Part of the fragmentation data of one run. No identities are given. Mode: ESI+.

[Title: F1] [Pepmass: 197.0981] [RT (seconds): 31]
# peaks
79.056[26]
96.044[83]
101.062[100]
122.057[25]
126.076[29]
141.962[30]
152.071[33]
155.997[24]
162.938[27]
169.080[18]
174.978[22]
197.098[66]

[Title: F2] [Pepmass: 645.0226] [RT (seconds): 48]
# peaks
242.830[46]
248.956[85]
299.982[54]
367.028[42]
371.309[63]
396.904[40]
403.913[52]
456.354[58]
496.964[37]
518.004[42]
538.001[35]
547.522[100]
552.476[65]
565.180[69]
599.947[42]
606.860[54]

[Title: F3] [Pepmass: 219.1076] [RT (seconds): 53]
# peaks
88.040[11]
90.057[13]
177.010[9]
185.102[13]
195.939[15]
202.111[14]
208.023[18]
217.104[100]
219.106[36]

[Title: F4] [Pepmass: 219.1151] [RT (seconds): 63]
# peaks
126.050[21]
177.030[22]
212.954[18]
217.106[100]

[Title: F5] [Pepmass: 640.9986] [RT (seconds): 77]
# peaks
125.994[43]
168.971[39]
236.932[48]
236.993[55]
286.934[48]
382.988[43]
387.001[45]
396.016[34]
396.359[36]
414.987[30]
473.970[61]
481.014[43]
485.346[39]
489.123[100]
547.025[43]
554.473[66]
561.920[36]
583.027[52]
602.025[38]
621.647[46]

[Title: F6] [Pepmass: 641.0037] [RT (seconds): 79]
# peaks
152.980[26]
207.054[22]
247.942[20]
274.084[28]
281.966[24]
351.959[36]
395.979[28]
427.978[40]
506.045[21]
506.882[26]
513.659[20]
556.774[24]
578.202[37]
593.777[20]
601.008[22]
602.021[20]
615.314[27]
634.026[22]
638.255[20]
639.458[21]
641.010[100]

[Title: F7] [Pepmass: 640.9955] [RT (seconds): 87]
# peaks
167.938[59]
229.052[57]
307.888[84]
335.091[70]
394.964[43]
455.996[57]
466.410[100]
478.899[78]
499.991[46]
550.382[59]
554.568[70]
567.000[54]
602.020[49]
636.906[43]

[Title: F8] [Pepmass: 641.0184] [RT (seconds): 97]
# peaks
190.976[85]
214.928[68]
273.133[51]
290.950[56]
331.210[51]
352.846[51]
386.869[63]
388.792[78]
397.143[39]
528.038[56]
539.999[46]
551.139[49]
560.409[66]
574.085[68]
581.305[61]
585.047[61]
602.019[100]
602.136[59]
607.485[63]
617.959[54]
619.949[44]
623.979[56]
625.007[59]
637.962[51]

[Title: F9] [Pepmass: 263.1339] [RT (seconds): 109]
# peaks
97.100[16]
117.991[11]
261.128[100]
263.136[49]

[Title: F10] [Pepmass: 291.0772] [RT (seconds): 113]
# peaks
85.050[8]
129.972[7]
151.027[6]
162.158[5]
175.119[6]
177.045[7]
178.047[5]
187.025[10]
190.119[8]
191.067[6]
201.068[6]
204.009[5]
214.013[11]
219.031[7]
221.017[5]
231.086[6]
233.087[5]
253.969[6]
265.091[13]
280.076[7]
285.068[8]
287.976[8]
289.089[100]
289.128[6]

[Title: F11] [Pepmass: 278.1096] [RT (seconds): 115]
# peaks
137.091[13]
150.991[9]
159.066[8]
166.082[9]
168.920[8]
180.061[10]
196.912[9]
201.924[11]
207.053[10]
211.068[15]
212.003[9]
217.106[10]
219.083[8]
219.111[12]
251.077[14]
259.114[6]
273.903[9]
275.111[9]
276.114[100]

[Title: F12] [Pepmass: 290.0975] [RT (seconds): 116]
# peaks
133.019[40]
149.061[36]
156.981[58]
163.909[55]
177.005[44]
177.087[58]
182.078[44]
206.119[44]
227.035[29]
229.044[44]
230.075[38]
231.079[100]
233.072[42]
237.149[40]
268.959[38]

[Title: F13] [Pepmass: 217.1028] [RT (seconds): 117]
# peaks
149.058[11]
181.160[8]
194.939[7]
200.127[17]
217.106[100]

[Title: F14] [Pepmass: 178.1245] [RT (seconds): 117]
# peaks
101.005[8]
114.975[7]
119.048[39]
120.049[10]
146.959[9]
152.076[9]
155.943[11]
167.021[31]
178.122[100]

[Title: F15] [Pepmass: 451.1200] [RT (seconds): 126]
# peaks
87.043[6]
111.005[7]
131.085[8]
142.940[5]
177.051[6]
208.111[9]
236.173[4]
247.037[6]
331.168[6]
332.076[10]
340.153[6]
343.221[7]
364.016[5]
399.030[5]
424.855[5]
427.874[4]
442.812[5]
449.104[10]
449.234[5]
451.123[100]

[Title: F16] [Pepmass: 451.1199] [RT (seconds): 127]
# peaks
81.073[5]
200.073[5]
257.119[4]
270.096[6]
271.116[6]
283.087[6]
303.141[6]
321.367[7]
325.043[5]
331.170[11]
339.229[10]
353.175[4]
353.677[9]
357.371[4]
358.993[8]
375.117[5]
406.947[4]
415.169[4]
418.225[6]
448.305[4]
451.121[100]

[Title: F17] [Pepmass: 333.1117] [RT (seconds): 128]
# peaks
84.043[9]
119.001[8]
124.074[7]
157.021[6]
159.116[7]
163.012[7]
173.132[5]
214.055[11]
231.082[4]
233.089[5]
269.171[8]
270.013[8]
275.112[7]
285.045[4]
288.157[4]
291.060[7]
311.988[4]
331.056[7]
331.183[6]
333.116[100]

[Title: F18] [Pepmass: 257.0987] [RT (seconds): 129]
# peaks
116.067[3]
140.071[2]
158.930[3]
161.069[5]
172.015[3]
177.090[3]
233.210[4]
233.986[4]
234.951[2]
239.143[3]
252.964[3]
257.098[100]

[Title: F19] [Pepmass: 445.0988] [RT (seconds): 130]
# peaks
145.017[9]
163.026[10]
173.132[7]
189.043[12]
190.005[11]
193.029[6]
207.053[7]
214.867[7]
234.036[7]
234.079[8]
252.874[5]
277.085[7]
285.074[8]
287.937[7]
295.103[6]
321.116[14]
332.079[5]
349.180[9]
359.250[9]
363.166[13]
365.147[40]
366.149[6]
367.169[9]
368.145[6]
378.895[5]
384.860[9]
385.695[8]
394.167[6]
394.814[8]
402.075[8]
429.232[6]
441.017[10]
442.241[8]
443.157[14]
443.308[7]
445.103[100]

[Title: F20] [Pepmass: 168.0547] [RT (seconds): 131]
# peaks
84.959[15]
104.031[5]
105.007[7]
113.033[7]
115.005[6]
116.970[4]
125.983[5]
126.046[12]
132.959[4]
138.028[6]
139.054[20]
148.057[9]
155.051[7]
156.972[5]
160.979[5]
161.992[6]
163.026[10]
168.054[100]

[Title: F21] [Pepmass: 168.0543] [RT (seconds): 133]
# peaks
84.959[4]
108.911[2]
108.953[2]
113.035[6]
117.041[3]
125.100[3]
126.042[9]
131.993[2]
132.981[2]
134.973[2]
139.052[23]
145.019[5]
146.042[5]
148.059[20]
149.012[3]
155.049[2]
168.053[100]

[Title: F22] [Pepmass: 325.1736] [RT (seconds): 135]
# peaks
101.058[7]
103.038[8]
107.060[8]
131.082[10]
133.087[10]
157.097[7]
180.101[6]
182.081[7]
189.102[10]
207.113[9]
223.099[7]
227.023[11]
259.152[7]
267.122[6]
268.984[7]
269.044[8]
279.179[9]
299.074[9]
309.106[9]
323.176[6]
325.175[100]

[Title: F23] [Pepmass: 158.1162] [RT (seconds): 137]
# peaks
84.953[8]
97.064[20]
97.100[8]
106.991[14]
115.963[10]
125.004[11]
140.106[7]
147.047[7]
158.118[100]

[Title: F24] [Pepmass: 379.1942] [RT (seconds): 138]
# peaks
116.067[2]
140.111[2]
145.004[1]
170.080[3]
201.033[2]
204.928[1]
207.081[2]
218.125[2]
254.920[2]
258.964[2]
261.131[2]
319.129[1]
333.168[1]
333.218[1]
353.133[2]
361.147[4]
377.146[14]
377.187[4]
379.192[100]

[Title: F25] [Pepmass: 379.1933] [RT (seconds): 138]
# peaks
125.017[3]
160.054[5]
162.989[4]
170.003[3]
176.923[4]
181.049[4]
186.966[3]
212.908[3]
224.089[4]
227.205[4]
228.955[5]
236.094[4]
247.923[4]
248.921[2]
254.931[4]
271.140[5]
274.926[3]
287.942[2]
291.140[2]
293.968[3]
294.838[3]
297.055[4]
297.114[3]
319.134[6]
330.843[2]
345.317[4]
353.174[4]
355.196[2]
357.223[4]
361.148[5]
376.745[2]
377.137[22]
379.195[100]

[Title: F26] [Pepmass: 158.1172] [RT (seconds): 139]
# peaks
97.062[9]
97.099[8]
98.059[6]
125.000[11]
131.022[6]
158.115[100]

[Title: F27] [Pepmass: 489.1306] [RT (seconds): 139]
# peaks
141.072[6]
163.026[11]
201.022[7]
208.904[7]
232.115[6]
238.970[7]
243.035[10]
251.079[7]
253.082[5]
255.108[7]
267.075[6]
277.098[25]
278.095[7]
279.814[8]
285.112[6]
286.090[6]
315.845[9]
321.124[5]
349.177[5]
368.021[8]
388.715[9]
393.209[58]
394.208[19]
407.210[14]
408.185[6]
409.175[67]
413.157[8]
416.964[10]
422.027[6]
440.179[7]
443.000[6]
449.033[5]
486.101[5]
487.177[13]
487.226[8]
489.129[100]

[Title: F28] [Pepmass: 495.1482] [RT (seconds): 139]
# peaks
97.028[1]
133.085[1]
142.940[1]
169.967[1]
175.095[1]
195.065[1]
237.071[1]
239.086[3]
240.994[1]
247.018[1]
282.105[1]
283.103[1]
301.782[1]
305.067[1]
309.126[1]
313.214[1]
324.058[1]
331.173[1]
334.818[1]
339.661[1]
369.136[1]
375.199[15]
377.205[1]
391.187[1]
415.188[1]
421.500[1]
430.211[1]
437.033[1]
442.964[1]
456.132[1]
477.258[1]
484.470[1]
492.275[1]
492.432[1]
493.148[1]
495.145[100]

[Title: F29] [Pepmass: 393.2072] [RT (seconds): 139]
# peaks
99.987[13]
160.058[6]
173.083[10]
179.066[8]
181.109[9]
185.059[7]
211.095[8]
235.097[9]
236.104[9]
245.077[7]
271.103[8]
303.994[8]
330.835[5]
332.941[9]
336.935[8]
337.015[6]
343.108[11]
347.125[7]
347.176[10]
349.157[7]
374.975[7]
391.102[8]
393.205[100]

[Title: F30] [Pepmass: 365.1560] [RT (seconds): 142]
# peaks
305.155[14]
363.162[100]
365.157[25]

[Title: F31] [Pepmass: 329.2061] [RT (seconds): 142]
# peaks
89.060[92]
90.064[8]
133.085[100]
134.089[10]
177.111[45]
178.114[4]
221.137[7]
239.147[7]
283.175[7]
327.201[88]

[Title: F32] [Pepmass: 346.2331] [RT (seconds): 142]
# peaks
89.060[46]
133.085[49]
177.111[21]
183.077[5]
221.140[5]
239.149[5]
327.201[100]
328.205[30]
344.226[4]

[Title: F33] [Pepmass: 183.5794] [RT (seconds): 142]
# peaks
97.072[5]
126.043[19]
139.050[18]
148.056[16]
151.068[5]
161.065[100]
163.027[15]
181.039[10]

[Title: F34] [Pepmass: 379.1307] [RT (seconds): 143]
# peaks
163.030[3]
177.041[2]
181.039[3]
189.041[6]
202.790[3]
207.052[6]
225.070[3]
227.204[3]
233.069[6]
246.970[2]
247.084[3]
251.085[8]
261.130[3]
277.096[13]
292.055[4]
319.135[6]
320.134[2]
327.951[2]
365.868[3]
377.138[50]
379.132[100]

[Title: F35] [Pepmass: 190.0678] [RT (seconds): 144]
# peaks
115.009[2]
124.953[3]
126.044[16]
135.050[7]
139.101[4]
145.016[3]
146.059[4]
151.058[3]
152.064[4]
161.064[26]
163.025[4]
165.037[3]
167.980[4]
168.054[5]
173.074[3]
179.978[4]
181.040[3]
188.077[2]
190.067[100]

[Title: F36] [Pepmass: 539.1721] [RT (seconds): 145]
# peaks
133.086[2]
142.940[4]
143.942[1]
151.040[1]
175.093[1]
187.092[2]
231.875[2]
241.101[1]
265.094[1]
287.144[1]
293.096[1]
303.943[2]
325.123[1]
325.854[1]
331.165[1]
347.079[1]
351.099[1]
353.130[1]
371.168[2]
403.133[1]
419.226[17]
421.232[2]
437.157[1]
437.240[4]
439.240[3]
447.712[1]
454.196[2]
455.018[1]
457.125[1]
472.107[1]
521.238[2]
531.928[1]
537.140[3]
537.186[2]
537.321[1]
539.176[100]

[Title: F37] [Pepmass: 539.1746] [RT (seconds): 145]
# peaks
170.086[1]
171.114[1]
179.056[1]
182.074[1]
193.040[1]
195.062[1]
206.113[1]
221.076[1]
237.081[1]
243.119[1]
244.243[1]
246.111[1]
279.112[1]
287.146[1]
332.168[1]
342.105[1]
353.106[1]
355.084[1]
364.079[1]
375.187[1]
413.170[1]
418.045[1]
419.228[15]
420.230[1]
421.135[1]
425.757[1]
435.110[1]
435.219[2]
438.204[1]
439.241[2]
448.136[1]
457.722[1]
482.984[1]
485.755[1]
537.209[2]
539.175[100]

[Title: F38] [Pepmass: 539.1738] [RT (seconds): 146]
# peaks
141.092[1]
151.034[1]
163.070[1]
171.082[1]
195.057[1]
221.132[1]
239.078[1]
243.120[2]
279.099[1]
316.081[1]
318.985[1]
325.118[1]
327.143[1]
347.166[1]
350.811[1]
371.164[1]
375.192[1]
405.683[1]
419.221[11]
420.986[1]
425.086[1]
435.214[1]
437.242[3]
439.252[1]
445.015[1]
456.204[1]
467.978[1]
483.024[1]
486.058[1]
492.304[1]
523.259[1]
537.026[1]
537.111[1]
537.160[1]
537.206[1]
539.174[100]

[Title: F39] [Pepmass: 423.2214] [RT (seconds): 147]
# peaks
131.001[4]
161.134[4]
199.081[6]
226.992[4]
231.085[5]
276.115[4]
307.128[3]
323.079[4]
327.120[4]
331.208[5]
335.072[5]
347.168[4]
351.220[3]
355.041[6]
369.058[4]
372.418[5]
375.219[4]
377.132[3]
421.163[60]
421.219[11]
423.220[100]

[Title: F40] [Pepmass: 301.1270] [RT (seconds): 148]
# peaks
93.069[56]
102.970[34]
138.005[39]
138.086[44]
148.966[52]
155.010[44]
157.176[39]
171.035[100]
173.101[52]
186.054[42]
213.954[34]
223.058[32]
238.091[34]
254.085[39]
254.253[42]
256.013[34]
257.040[35]
262.071[31]
264.234[48]
265.106[32]
279.007[35]
280.034[35]

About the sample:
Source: Homo sapiens
Mass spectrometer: maXis
Study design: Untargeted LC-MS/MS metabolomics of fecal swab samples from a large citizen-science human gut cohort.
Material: feces
Clinical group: unhealthy (not otherwise specified)
Extract: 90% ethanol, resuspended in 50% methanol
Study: AmericanGut3K dataset
Accession: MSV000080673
